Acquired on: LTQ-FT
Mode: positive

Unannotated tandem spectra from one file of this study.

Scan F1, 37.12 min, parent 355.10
# MZ,rel. int.
193.04,1.00

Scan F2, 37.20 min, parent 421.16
# MZ,rel. int.
277.12,1.00

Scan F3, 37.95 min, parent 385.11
# MZ,rel. int.
223.11,1.00
208.05,0.03

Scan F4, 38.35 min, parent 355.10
# MZ,rel. int.
295.11,0.07
265.13,0.04
235.08,0.10
217.06,0.69
193.01,1.00
175.00,0.44
160.07,0.05

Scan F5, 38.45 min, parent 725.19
# MZ,rel. int.
579.14,1.00

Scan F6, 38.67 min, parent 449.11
# MZ,rel. int.
431.15,0.06
287.08,1.00
269.05,0.40
259.08,0.40

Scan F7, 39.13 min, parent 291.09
# MZ,rel. int.
273.03,0.20
164.94,0.46
150.90,0.24
146.99,0.06
138.94,0.92
123.00,1.00

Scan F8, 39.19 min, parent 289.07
# MZ,rel. int.
271.05,0.05
247.08,0.05
245.09,1.00
231.05,0.07
205.04,0.29
203.10,0.07
179.09,0.09
165.05,0.03

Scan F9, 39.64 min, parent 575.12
# MZ,rel. int.
499.30,1.00
490.29,0.23
423.32,0.13
289.11,0.09

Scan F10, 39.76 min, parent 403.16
# MZ,rel. int.
241.09,1.00
197.09,0.14

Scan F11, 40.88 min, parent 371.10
# MZ,rel. int.
353.20,0.05
249.14,1.00
231.06,0.04

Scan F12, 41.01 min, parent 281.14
# MZ,rel. int.
237.12,1.00
219.16,0.10
207.22,0.07
201.14,0.05
189.13,0.04
171.15,0.10
123.00,0.06

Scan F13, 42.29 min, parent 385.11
# MZ,rel. int.
267.08,1.00
249.13,0.09

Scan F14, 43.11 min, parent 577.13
# MZ,rel. int.
559.13,0.07
500.45,0.04
451.21,0.24
425.09,1.00
407.15,0.64
299.08,0.07
289.08,0.17
287.13,0.08
273.09,0.03
245.10,0.03

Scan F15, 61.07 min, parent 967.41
# MZ,rel. int.
967.44,1.00
855.07,0.90

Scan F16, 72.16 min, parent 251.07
# MZ,rel. int.
251.07,1.00
223.17,0.02
222.07,0.01
209.09,0.01
208.20,0.03
207.19,0.02
168.91,0.01

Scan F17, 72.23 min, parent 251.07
# MZ,rel. int.
251.08,1.00
223.21,0.02
222.50,0.01
209.12,0.01
208.07,0.01
207.13,0.04

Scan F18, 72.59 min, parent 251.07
# MZ,rel. int.
251.07,1.00
223.22,0.02
222.17,0.02
209.08,0.01
207.98,0.02
207.05,0.02
192.94,0.01
178.96,0.01
174.17,0.01
148.83,0.01

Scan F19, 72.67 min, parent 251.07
# MZ,rel. int.
251.08,1.00
224.18,0.01
223.07,0.02
222.09,0.01
208.18,0.02
207.09,0.02

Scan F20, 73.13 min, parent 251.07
# MZ,rel. int.
251.07,1.00
224.17,0.01
223.20,0.04
222.06,0.01
208.11,0.02
207.15,0.02
179.12,0.01

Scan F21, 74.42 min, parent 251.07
# MZ,rel. int.
251.07,1.00
224.01,0.01
223.14,0.04
222.07,0.01
209.18,0.01
208.04,0.02
207.02,0.02

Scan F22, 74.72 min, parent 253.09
# MZ,rel. int.
253.08,1.00
238.81,0.01
237.88,0.06
235.19,0.04
225.06,0.03
217.23,0.06
211.24,0.03
197.17,0.03
193.98,0.02
185.05,0.01
167.01,0.03
151.99,0.03
150.98,0.49
128.94,0.04
122.95,0.03
109.04,0.02

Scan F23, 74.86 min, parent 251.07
# MZ,rel. int.
251.08,1.00
223.98,0.01
223.00,0.02
222.09,0.01
208.19,0.02
207.12,0.02
206.51,0.01
194.17,0.01
169.11,0.01
149.02,0.01

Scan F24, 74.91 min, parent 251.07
# MZ,rel. int.
251.07,1.00
233.24,0.01
223.21,0.03
222.18,0.01
209.21,0.01
208.27,0.01
207.19,0.02
206.16,0.01

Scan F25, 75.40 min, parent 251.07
# MZ,rel. int.
251.08,1.00
233.13,0.01
224.07,0.01
223.14,0.03
222.08,0.02
214.92,0.01
209.22,0.02
208.20,0.01
207.09,0.05
179.08,0.01
148.93,0.01

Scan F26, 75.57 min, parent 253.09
# MZ,rel. int.
253.09,1.00
238.08,0.06
235.18,0.07
225.06,0.03
217.28,0.03
210.37,0.02
197.12,0.03
179.05,0.01
177.11,0.02
169.12,0.02
166.99,0.02
151.92,0.05
150.89,0.43
128.91,0.03

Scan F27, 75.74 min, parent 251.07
# MZ,rel. int.
251.08,1.00
223.10,0.04
222.12,0.01
209.23,0.03
208.14,0.03
207.09,0.03
179.08,0.01

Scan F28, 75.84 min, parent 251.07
# MZ,rel. int.
251.07,1.00
233.18,0.02
223.09,0.03
222.21,0.02
221.15,0.01
209.20,0.02
208.04,0.02
207.17,0.03
205.88,0.01

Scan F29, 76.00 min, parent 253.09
# MZ,rel. int.
253.08,1.00
238.04,0.08
235.08,0.15
225.09,0.07
217.21,0.05
197.10,0.03
183.19,0.03
179.06,0.05
167.05,0.02
160.91,0.03
152.00,0.05
150.96,0.61
128.91,0.08
95.00,0.02

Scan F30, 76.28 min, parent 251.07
# MZ,rel. int.
251.08,1.00
233.19,0.02
223.04,0.04
222.27,0.03
209.20,0.02
208.12,0.03
207.27,0.03
206.33,0.01
195.42,0.01
181.06,0.01
